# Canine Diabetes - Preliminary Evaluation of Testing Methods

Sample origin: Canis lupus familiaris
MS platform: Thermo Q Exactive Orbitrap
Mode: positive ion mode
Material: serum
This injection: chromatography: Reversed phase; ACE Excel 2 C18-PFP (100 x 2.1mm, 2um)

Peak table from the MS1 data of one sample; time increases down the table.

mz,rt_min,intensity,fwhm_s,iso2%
474.7587,0.69,2.8e5,2,-
468.7244,0.69,2.6e5,2,-
524.6851,0.69,2.6e5,1,-
205.0919,0.69,2.5e5,1,-
592.6730,0.69,2.4e5,1,-
602.7012,0.69,2.3e5,1,-
100.9168,0.69,2.2e5,2,-
486.7845,0.69,2.1e5,2,-
544.7431,0.69,2.1e5,2,-
536.7116,0.69,2.0e5,2,-
284.0010,0.69,2.0e5,1,-
484.7879,0.69,1.9e5,2,-
240.8383,0.69,1.9e5,1,-
526.6839,0.69,1.8e5,2,-
594.6701,0.69,1.7e5,1,-
355.0564,0.69,9.2e5,1,-
255.9772,0.69,7.2e5,1,-
114.8928,0.69,6.6e5,2,-
268.0273,0.69,6.2e5,1,-
265.0874,0.69,5.0e5,1,-
336.0144,0.69,4.9e5,1,-
285.9874,0.69,2.6e5,1,-
187.9901,0.69,2.4e5,1,-
303.0434,0.69,2.4e5,1,-
79.9897,0.69,2.1e5,3,-
294.8486,0.69,2.1e5,1,-
179.0899,0.69,1.0e6,1,-
124.0367,0.69,9.6e5,2,-
165.9874,0.69,3.7e5,2,-
456.6980,0.69,3.6e5,2,-
183.1101,0.69,3.5e5,1,-
138.0523,0.69,2.7e5,5,-
245.9486,0.69,2.6e5,1,-
556.6412,0.69,2.5e5,2,-
202.0681,0.69,1.8e5,1,-
211.1411,0.70,1.1e6,1,-
271.0394,0.70,9.4e5,1,-
500.6797,0.70,5.1e5,2,-
558.6379,0.70,3.0e5,2,-
104.9921,0.70,2.6e5,1,-
275.9587,0.70,1.8e5,1,-
560.6348,0.70,1.7e5,2,-
116.0704,0.70,1.2e6,1,-
214.8356,0.70,1.2e6,2,-
490.6508,0.70,1.1e6,1,-
488.6536,0.70,1.1e6,1,-
376.7310,0.70,1.1e6,1,-
212.8385,0.70,1.1e6,2,-
274.7907,0.70,9.8e5,1,-
154.8800,0.70,9.7e5,2,-
434.6893,0.70,9.2e5,1,-
388.7108,0.70,9.2e5,1,-
428.6980,0.70,8.2e5,1,-
548.6101,0.70,8.0e5,1,-
390.7077,0.70,8.0e5,1,-
330.7519,0.70,7.9e5,1,-
157.0734,0.70,7.2e5,1,-
130.0973,0.70,7.1e5,1,-
492.6486,0.70,6.9e5,1,-
162.1598,0.70,6.5e5,1,-
448.6657,0.70,6.0e5,1,-
446.6689,0.70,6.0e5,1,-
328.7553,0.70,5.9e5,1,-
156.8772,0.70,5.8e5,2,-
207.9713,0.70,5.7e5,1,-
70.0648,0.70,5.4e5,1,-
332.7494,0.70,5.1e5,1,-
216.8331,0.70,4.6e5,2,-
386.7136,0.70,4.1e5,1,-
257.9980,0.70,3.9e5,1,-
158.0919,0.70,3.5e5,1,-
112.0366,0.70,3.5e5,1,-
276.7879,0.70,3.0e5,1,-
255.0586,0.70,2.8e5,1,-
265.9298,0.70,2.4e5,1,-
209.9692,0.70,1.9e5,1,-
496.8385,0.70,1.2e6,1,-
177.0243,0.70,1.1e6,2,-
164.0736,0.70,1.1e6,1,-
126.1024,0.70,9.7e5,1,-
492.8441,0.70,8.6e5,1,-
380.9213,0.70,8.6e5,1,-
322.9624,0.70,7.0e5,1,-
328.9976,0.70,4.7e5,1,-
424.8699,0.70,4.3e5,1,-
171.0164,0.70,3.8e5,1,-
285.9017,0.70,2.7e5,1,-
174.1231,0.70,2.4e5,1,-
227.9433,0.70,2.4e5,1,-
436.8825,0.70,2.3e5,1,-
159.1484,0.70,1.7e5,1,-
306.9566,0.71,1.4e6,1,-
208.0476,0.71,1.2e6,1,-
366.9125,0.71,7.9e5,1,-
308.9528,0.71,7.9e5,1,-
364.9151,0.71,7.8e5,1,-
244.0783,0.71,6.9e5,2,-
250.9957,0.71,6.4e5,1,-
167.0212,0.71,4.1e5,2,-
422.8746,0.71,4.1e5,1,-
259.0272,0.71,3.9e5,1,-
482.8286,0.71,3.8e5,1,-
221.0631,0.71,3.2e5,2,-
316.9851,0.71,3.2e5,1,-
276.9845,0.71,2.5e5,1,-
540.7862,0.71,2.0e5,1,-
172.0573,0.71,6.3e5,1,-
429.0617,0.71,5.5e5,1,-
499.0326,0.71,5.3e5,1,-
371.1025,0.71,4.9e5,1,-
203.3550,0.71,4.6e5,2,-
202.7456,0.71,3.6e5,1,-
350.0483,0.71,3.3e5,1,-
256.1023,0.71,3.3e5,1,-
214.0559,0.71,2.6e5,1,-
111.0802,0.71,2.2e5,1,-
205.0673,0.71,8.6e5,2,-
271.0771,0.71,7.9e5,1,-
124.8971,0.71,7.0e5,1,-
359.0904,0.71,6.2e5,1,-
355.1531,0.71,2.4e5,1,-
262.0879,0.71,2.2e5,1,-
337.1082,0.71,6.0e5,1,-
265.0684,0.72,1.2e6,2,-
206.1235,0.72,5.2e5,1,-
96.0676,0.72,3.5e5,1,-
331.1109,0.72,2.1e5,1,-
131.0698,0.72,2.1e5,5,-
114.5622,0.72,1.1e6,1,-
205.1284,0.72,3.2e5,1,-
222.0967,0.72,2.9e5,2,-
171.0888,0.72,1.2e6,2,-
342.1381,0.72,1.1e6,2,-
349.1209,0.72,6.9e5,2,-
115.0753,0.72,6.5e5,12,-
210.0866,0.72,5.6e5,1,-
168.0651,0.72,5.1e5,2,-
96.0677,0.72,4.5e5,1,-
186.0753,0.72,4.2e5,3,-
81.0334,0.72,4.0e5,2,-
129.0657,0.72,2.9e5,2,-
134.0446,0.72,2.5e5,1,-
133.0683,0.73,1.2e6,2,15
99.0439,0.73,1.1e6,3,-
247.0591,0.73,6.6e5,1,-
115.0387,0.73,6.2e5,3,-
88.0392,0.73,3.2e5,4,-
91.0388,0.73,2.8e5,2,-
360.1490,0.73,2.6e5,1,-
87.0440,0.73,6.0e5,13,-
224.1125,0.73,4.5e5,2,-
289.0907,0.73,4.1e5,2,-
131.0469,0.73,2.9e5,2,-
380.1062,0.73,2.5e5,2,-
337.1706,0.73,2.5e5,1,-
179.0545,0.73,2.3e5,5,-
157.1698,0.73,8.8e5,2,-
357.1061,0.73,6.1e5,1,-
343.1224,0.73,3.6e5,2,-
407.0737,0.73,3.5e5,2,-
86.0599,0.73,2.9e5,4,-
293.1444,0.73,2.6e5,1,-
183.0855,0.73,2.4e5,2,-
300.1283,0.73,2.0e5,1,-
390.1042,0.74,1.4e6,2,-
290.0746,0.74,1.1e6,2,-
263.0724,0.74,4.2e5,2,-
133.0494,0.74,2.7e5,4,-
73.0283,0.74,1.9e5,1,-
157.1220,0.74,3.2e5,9,-
229.0486,0.74,3.0e5,2,-
445.0851,0.74,2.6e5,3,-
409.1114,0.74,1.8e5,1,-
263.0851,0.74,3.5e5,1,-
177.1229,0.75,1.0e6,1,-
296.0652,0.75,4.0e5,2,-
207.1330,0.75,3.5e5,1,-
274.0894,0.75,3.2e5,2,-
162.0755,0.75,2.2e5,3,-
233.0622,0.75,1.8e5,1,-
332.1440,0.75,1.7e5,1,-
205.1541,0.75,1.1e6,2,-
252.1072,0.75,4.8e5,2,-
240.1310,0.75,2.7e5,2,-
468.1400,0.75,2.2e5,1,-
175.0818,0.75,2.1e5,1,-
212.1021,0.75,2.1e5,2,-
105.0545,0.75,1.7e5,2,-
121.5698,0.75,1.7e5,3,-
263.1107,0.75,8.8e5,2,-
170.0419,0.75,3.3e5,2,-
334.1035,0.75,2.5e5,1,-
376.0834,0.75,1.9e5,1,-
181.0576,0.75,1.7e5,2,-
451.0288,0.75,1.7e5,2,-
120.1017,0.76,9.4e5,2,-
122.0689,0.76,8.7e5,2,-
309.1282,0.76,7.7e5,3,-
88.0756,0.76,3.3e5,3,-
95.0600,0.76,2.5e5,2,-
